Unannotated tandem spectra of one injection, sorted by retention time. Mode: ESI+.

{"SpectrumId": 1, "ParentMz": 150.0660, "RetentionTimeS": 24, "peakList": [[148.138,101],[146.035,175],[136.033,51],[135.034,748],[133.037,225],[128.050,146],[128.024,339],[124.022,61],[123.019,224],[118.041,75],[110.039,624],[110.012,113],[109.057,63],[107.039,66],[107.004,112],[105.008,497],[104.057,141],[102.060,362],[100.028,65],[96.996,110],[93.011,53],[87.999,76],[87.032,227],[86.998,419],[85.088,109],[85.051,96],[85.033,57],[84.085,88],[84.050,999],[74.066,79],[74.030,105],[68.988,210],[61.018,553]]}

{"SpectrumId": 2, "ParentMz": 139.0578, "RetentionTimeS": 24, "peakList": [[139.055,169],[137.051,333],[122.047,31],[121.044,574],[120.043,65],[119.040,195],[110.039,190],[97.047,37],[95.064,143],[94.051,72],[93.050,999],[92.030,39],[82.046,41],[81.050,83],[68.057,33],[66.040,65]]}

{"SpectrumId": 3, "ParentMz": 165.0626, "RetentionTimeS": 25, "peakList": [[149.048,122],[137.035,49],[124.053,79],[123.048,174],[120.063,54],[119.055,228],[119.025,69],[110.075,45],[110.039,45],[109.069,50],[106.051,74],[105.049,525],[103.058,70],[101.013,84],[95.054,999],[91.059,289],[84.966,275],[84.085,131],[77.042,172]]}

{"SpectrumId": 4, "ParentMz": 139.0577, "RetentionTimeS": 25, "peakList": [[139.055,124],[137.050,249],[121.044,516],[119.039,183],[110.040,164],[95.066,140],[94.053,52],[93.050,999],[81.050,79],[66.040,46]]}

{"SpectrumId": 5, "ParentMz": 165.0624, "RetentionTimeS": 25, "peakList": [[149.050,111],[147.048,52],[124.053,59],[123.049,410],[120.986,51],[120.087,57],[120.060,51],[119.054,320],[119.023,112],[110.074,53],[109.072,57],[105.050,683],[103.061,125],[95.054,999],[91.059,464],[84.965,124],[84.087,61],[77.046,70]]}

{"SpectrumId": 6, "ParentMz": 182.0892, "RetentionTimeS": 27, "peakList": [[147.049,65],[137.083,39],[136.080,625],[123.049,408],[120.057,43],[119.054,569],[118.070,82],[109.070,44],[107.054,174],[105.050,129],[95.054,420],[92.063,46],[91.060,999],[77.045,33]]}

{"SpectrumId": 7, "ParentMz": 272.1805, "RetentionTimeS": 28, "peakList": [[255.147,317],[254.165,95],[244.112,61],[238.123,83],[213.128,200],[203.045,70],[194.135,64],[178.137,66],[175.125,444],[167.122,60],[158.093,131],[157.113,68],[157.086,66],[156.083,66],[152.061,80],[139.054,999],[138.052,207],[137.050,558],[136.080,66],[131.024,93],[130.093,140],[125.076,88],[122.077,125],[121.044,198],[116.076,430],[115.092,84],[112.092,321],[111.078,364],[110.077,692],[98.066,195],[94.050,59],[86.102,90],[84.086,174],[84.069,67],[83.066,79],[70.071,407]]}

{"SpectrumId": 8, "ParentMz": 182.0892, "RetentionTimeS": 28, "peakList": [[147.048,61],[137.083,42],[136.080,593],[123.049,425],[120.059,39],[119.054,598],[118.070,79],[109.070,40],[107.054,208],[105.050,127],[103.059,38],[95.054,465],[92.063,48],[91.059,999],[77.045,38]]}

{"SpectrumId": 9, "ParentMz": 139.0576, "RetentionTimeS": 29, "peakList": [[139.055,128],[137.050,839],[122.047,41],[121.045,649],[120.041,65],[119.041,519],[111.042,55],[110.040,507],[95.066,103],[94.048,139],[93.050,999],[92.061,39],[92.028,83],[82.045,97],[66.041,42]]}

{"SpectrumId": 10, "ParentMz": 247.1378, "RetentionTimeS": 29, "peakList": [[230.143,110],[228.114,54],[227.105,165],[195.040,89],[186.118,59],[183.117,55],[181.100,70],[175.122,65],[161.037,113],[156.105,51],[148.066,135],[147.078,54],[147.020,297],[143.023,165],[139.093,50],[132.108,229],[130.092,172],[130.054,141],[129.108,70],[129.008,197],[119.025,162],[118.090,80],[117.080,66],[116.075,999],[113.039,406],[110.078,73],[102.061,124],[101.013,84],[100.046,49],[98.099,58],[86.102,805],[84.087,205],[84.050,712],[72.087,329],[70.071,155]]}

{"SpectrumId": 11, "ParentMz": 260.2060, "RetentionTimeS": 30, "peakList": [[229.046,40],[213.126,119],[195.117,223],[184.077,41],[170.085,64],[168.106,106],[161.035,32],[147.119,68],[147.083,50],[142.055,62],[132.106,982],[131.023,36],[130.090,89],[130.055,175],[129.106,37],[128.073,45],[126.067,37],[125.005,47],[114.059,47],[112.054,31],[104.111,63],[87.105,65],[86.102,999],[84.086,568],[84.049,50]]}

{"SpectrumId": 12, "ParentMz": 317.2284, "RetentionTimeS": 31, "peakList": [[204.138,65],[187.115,35],[185.070,33],[184.067,229],[182.086,159],[166.058,39],[165.059,241],[158.098,32],[147.117,163],[147.049,74],[143.123,422],[139.054,32],[138.054,93],[137.085,59],[137.050,999],[136.080,461],[132.106,58],[130.090,160],[129.106,85],[128.075,39],[123.049,135],[119.054,57],[110.076,233],[104.112,62],[93.051,31],[86.102,219],[84.086,141],[70.072,31]]}

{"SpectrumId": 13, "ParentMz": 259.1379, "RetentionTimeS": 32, "peakList": [[259.135,41],[215.141,35],[214.131,68],[213.127,360],[196.118,39],[195.117,358],[184.075,70],[170.085,130],[168.105,109],[167.099,32],[156.086,40],[149.038,53],[147.114,44],[147.082,44],[147.020,32],[142.056,94],[134.098,31],[132.107,424],[131.022,40],[130.092,106],[130.054,156],[126.070,55],[125.005,94],[122.101,32],[114.060,109],[113.014,40],[112.055,30],[110.075,72],[104.112,78],[86.102,514],[85.089,66],[84.086,999],[84.050,111],[70.070,38]]}

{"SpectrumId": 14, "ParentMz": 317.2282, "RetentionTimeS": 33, "peakList": [[260.198,62],[204.138,141],[204.039,44],[189.127,66],[187.110,45],[186.067,47],[184.067,589],[183.092,44],[182.086,287],[173.131,46],[171.117,63],[166.059,69],[165.058,389],[156.080,59],[147.117,469],[147.049,82],[143.122,679],[141.107,46],[137.083,83],[137.050,999],[136.081,517],[132.106,71],[130.091,397],[130.052,58],[129.107,243],[128.074,64],[123.050,208],[119.053,94],[116.076,54],[110.075,353],[104.112,153],[86.101,700],[84.086,235],[84.049,127],[83.066,57],[70.071,48]]}

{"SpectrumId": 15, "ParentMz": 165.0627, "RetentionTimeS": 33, "peakList": [[149.051,48],[123.049,336],[120.085,31],[120.060,73],[119.054,359],[110.076,40],[105.050,520],[104.054,39],[103.059,71],[96.057,43],[95.054,999],[94.046,47],[92.064,37],[91.059,313],[84.964,32],[84.086,42],[77.044,187]]}

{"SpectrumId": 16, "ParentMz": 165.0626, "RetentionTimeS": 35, "peakList": [[149.049,45],[147.048,37],[124.052,49],[123.049,438],[120.060,88],[119.054,379],[116.039,39],[105.050,500],[104.056,46],[103.060,75],[96.057,32],[95.055,999],[92.062,34],[91.060,422],[84.963,36],[84.086,32],[77.044,144]]}

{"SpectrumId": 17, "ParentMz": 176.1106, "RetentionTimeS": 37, "peakList": [[159.078,95],[146.036,37],[130.099,48],[130.070,61],[116.076,73],[113.076,462],[98.061,53],[84.087,148],[72.088,59],[71.073,108],[70.071,999],[68.056,44]]}

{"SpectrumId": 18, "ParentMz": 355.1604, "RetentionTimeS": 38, "peakList": [[238.004,43],[224.056,36],[206.048,62],[204.090,97],[203.055,32],[186.081,107],[168.070,70],[166.059,35],[165.060,39],[163.061,34],[162.059,515],[161.034,41],[159.082,32],[156.079,35],[147.115,32],[144.070,125],[138.060,220],[136.079,41],[134.047,52],[133.110,67],[132.106,999],[130.092,47],[129.108,33],[126.060,63],[110.076,219],[98.064,31],[87.105,39],[86.101,591],[86.078,36],[84.085,51]]}

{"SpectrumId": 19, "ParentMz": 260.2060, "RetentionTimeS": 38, "peakList": [[243.169,37],[213.130,74],[196.119,38],[195.118,134],[184.077,92],[170.086,92],[168.106,40],[149.018,56],[147.118,110],[147.079,98],[147.019,76],[142.054,83],[132.107,290],[131.059,32],[130.091,152],[130.055,315],[129.106,57],[129.008,39],[126.071,47],[125.003,173],[114.060,46],[112.056,60],[110.076,45],[104.113,44],[87.106,74],[86.101,573],[85.090,68],[84.087,999],[84.051,169],[84.037,35],[70.072,61]]}

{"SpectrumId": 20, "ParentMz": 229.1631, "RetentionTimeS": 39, "peakList": [[227.143,118],[209.128,53],[196.065,186],[171.083,84],[170.081,82],[156.081,51],[150.060,76],[149.112,100],[143.094,97],[142.091,999],[135.099,56],[130.090,80],[129.107,61],[126.058,43],[125.074,70],[124.079,54],[116.076,143],[114.058,107],[113.039,72],[110.077,140],[100.081,56],[96.086,62],[95.065,41],[88.045,42],[87.061,42],[86.103,57],[84.086,161],[84.051,140],[70.071,242]]}

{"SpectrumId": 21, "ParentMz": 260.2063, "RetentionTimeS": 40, "peakList": [[254.055,42],[243.175,53],[215.141,36],[213.127,93],[195.117,140],[184.077,49],[170.085,59],[168.105,67],[148.065,54],[147.117,54],[147.080,113],[147.017,44],[147.002,35],[143.122,47],[142.055,45],[136.077,30],[132.107,59],[130.091,138],[130.054,228],[129.107,105],[129.008,30],[126.071,43],[125.005,110],[114.059,40],[112.057,87],[110.075,54],[104.113,73],[86.102,413],[84.087,999],[84.050,101]]}

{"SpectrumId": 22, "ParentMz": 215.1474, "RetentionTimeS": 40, "peakList": [[203.052,58],[174.991,56],[169.140,55],[147.115,96],[144.046,69],[136.078,63],[130.093,212],[129.107,82],[116.075,543],[110.077,195],[93.050,58],[86.102,77],[84.087,363],[72.086,240],[70.071,999]]}

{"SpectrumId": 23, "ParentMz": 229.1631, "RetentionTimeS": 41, "peakList": [[227.143,139],[196.066,281],[191.122,53],[186.083,74],[185.041,44],[171.081,96],[168.067,65],[167.050,48],[156.080,90],[150.056,46],[149.112,121],[143.095,63],[143.021,50],[142.091,999],[135.096,53],[130.091,65],[129.105,45],[128.075,49],[126.075,46],[125.076,165],[124.081,57],[118.093,51],[116.075,362],[115.057,50],[114.097,125],[114.059,79],[113.114,47],[110.075,190],[98.065,87],[96.084,72],[86.099,98],[84.086,325],[84.050,103],[79.061,47],[72.087,61],[70.071,359]]}

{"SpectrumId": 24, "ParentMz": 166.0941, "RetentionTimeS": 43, "peakList": [[121.089,57],[120.085,999],[105.051,120],[104.062,55],[103.059,704],[95.055,68],[93.075,61],[91.060,82],[79.060,44],[77.045,38]]}

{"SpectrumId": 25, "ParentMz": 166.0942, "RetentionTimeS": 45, "peakList": [[121.089,70],[120.085,999],[105.049,114],[104.063,48],[103.059,709],[95.054,46],[93.075,60],[91.059,70],[79.060,45],[77.044,36]]}

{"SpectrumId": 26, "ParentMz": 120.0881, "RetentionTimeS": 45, "peakList": [[120.086,236],[118.069,86],[117.062,46],[106.054,57],[105.050,858],[104.063,118],[103.059,999],[102.051,108],[95.054,326],[93.076,48],[92.060,42],[91.059,362],[77.044,447]]}

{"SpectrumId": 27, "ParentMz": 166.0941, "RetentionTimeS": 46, "peakList": [[121.089,66],[120.085,999],[105.050,107],[104.062,50],[103.059,755],[95.054,45],[93.075,63],[91.059,73],[79.060,43],[77.045,43]]}

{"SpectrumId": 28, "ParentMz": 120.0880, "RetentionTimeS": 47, "peakList": [[120.085,188],[118.070,155],[105.050,692],[104.062,162],[103.060,999],[102.052,63],[96.058,31],[95.054,351],[93.073,33],[92.064,47],[91.060,427],[80.054,40],[77.044,262],[65.044,37]]}

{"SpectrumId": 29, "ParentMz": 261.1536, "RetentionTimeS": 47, "peakList": [[246.092,104],[243.172,49],[213.130,123],[195.114,139],[175.124,56],[168.110,60],[166.077,94],[162.062,74],[161.036,48],[157.080,55],[156.073,75],[152.076,46],[148.065,236],[147.117,131],[147.085,62],[147.017,55],[145.081,74],[143.024,71],[136.075,49],[130.091,262],[130.055,238],[129.107,100],[122.102,54],[120.085,57],[119.038,47],[116.076,119],[114.060,60],[112.081,54],[110.076,113],[102.060,123],[86.102,999],[84.087,842],[84.050,265],[72.086,62],[70.073,94],[69.076,89]]}

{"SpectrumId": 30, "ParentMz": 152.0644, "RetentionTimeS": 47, "peakList": [[146.032,46],[136.041,71],[135.035,999],[134.051,57],[128.049,56],[128.024,69],[110.039,258],[107.041,82],[105.008,135],[104.056,68],[92.056,40],[86.999,91],[68.989,70]]}

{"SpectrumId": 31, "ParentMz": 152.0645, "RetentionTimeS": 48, "peakList": [[146.033,52],[136.043,74],[135.035,999],[134.052,60],[128.049,142],[128.024,46],[110.040,339],[108.050,50],[107.040,80],[105.007,112],[104.056,97],[98.981,71],[93.014,52],[92.054,55]]}

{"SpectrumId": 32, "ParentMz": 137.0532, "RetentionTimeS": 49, "peakList": [[137.051,999],[121.047,76],[119.040,626],[110.040,655],[107.055,71],[95.049,54],[94.046,191],[92.027,76],[91.059,159],[82.046,88]]}

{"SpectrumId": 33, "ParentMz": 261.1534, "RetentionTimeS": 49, "peakList": [[246.092,213],[196.101,61],[195.116,216],[175.124,84],[170.086,106],[166.077,106],[149.067,49],[148.068,136],[147.119,58],[142.091,48],[130.091,222],[130.055,164],[129.108,150],[121.080,68],[120.085,102],[110.076,150],[102.060,153],[96.086,49],[87.105,68],[86.102,999],[84.087,521],[84.050,250]]}

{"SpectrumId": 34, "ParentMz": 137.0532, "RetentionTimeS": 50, "peakList": [[137.049,999],[121.045,64],[119.041,727],[111.043,61],[110.039,559],[94.045,95],[93.049,102],[91.058,190],[82.046,142]]}

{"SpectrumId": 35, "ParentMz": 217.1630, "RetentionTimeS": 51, "peakList": [[130.095,88],[116.076,351],[110.076,79],[102.977,51],[86.099,75],[84.085,243],[72.087,999],[70.071,187]]}

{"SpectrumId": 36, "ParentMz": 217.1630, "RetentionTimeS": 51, "peakList": [[193.007,36],[162.062,35],[130.090,53],[129.107,54],[125.075,37],[116.075,580],[114.058,35],[86.102,115],[84.086,225],[73.090,63],[72.087,999],[70.072,200]]}

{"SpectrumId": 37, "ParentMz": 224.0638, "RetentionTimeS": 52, "peakList": [[164.037,78],[163.063,67],[162.059,999],[144.050,165],[134.064,231],[120.085,33],[116.054,107],[107.053,40],[106.070,36],[84.086,36]]}

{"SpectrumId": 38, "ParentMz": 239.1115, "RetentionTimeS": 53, "peakList": [[182.085,63],[175.124,39],[165.058,250],[162.059,179],[150.059,71],[147.049,134],[137.085,48],[136.080,999],[130.091,48],[123.050,295],[121.069,34],[119.054,262],[95.055,47],[91.059,96],[86.100,32],[84.086,60]]}

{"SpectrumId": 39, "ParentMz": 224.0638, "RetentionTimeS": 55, "peakList": [[164.038,84],[163.061,65],[162.059,999],[144.049,169],[134.065,216],[116.054,126],[106.070,46]]}

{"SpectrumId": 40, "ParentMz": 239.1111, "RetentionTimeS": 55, "peakList": [[182.085,63],[175.124,30],[165.059,276],[162.059,186],[150.058,112],[147.048,109],[137.085,85],[136.080,999],[134.065,52],[130.090,74],[123.049,318],[120.084,38],[119.054,241],[110.074,38],[95.055,49],[91.059,106],[86.102,47],[84.087,74]]}

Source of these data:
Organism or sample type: Mus musculus
Instrument: impact
Time: day 0 post-infection
Latitude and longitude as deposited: 32.84 N, 117.26 W
Material: feces
Extract: 50% methanol
Infection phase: pre
Method: LC-MS C18 positive ESI, maXis Impact
Health: Chagas disease (infected)
Treatment: Trypanosoma cruzi infection (CL+Luc)
Tags: Chagas, fecal, Trypanosoma cruzi
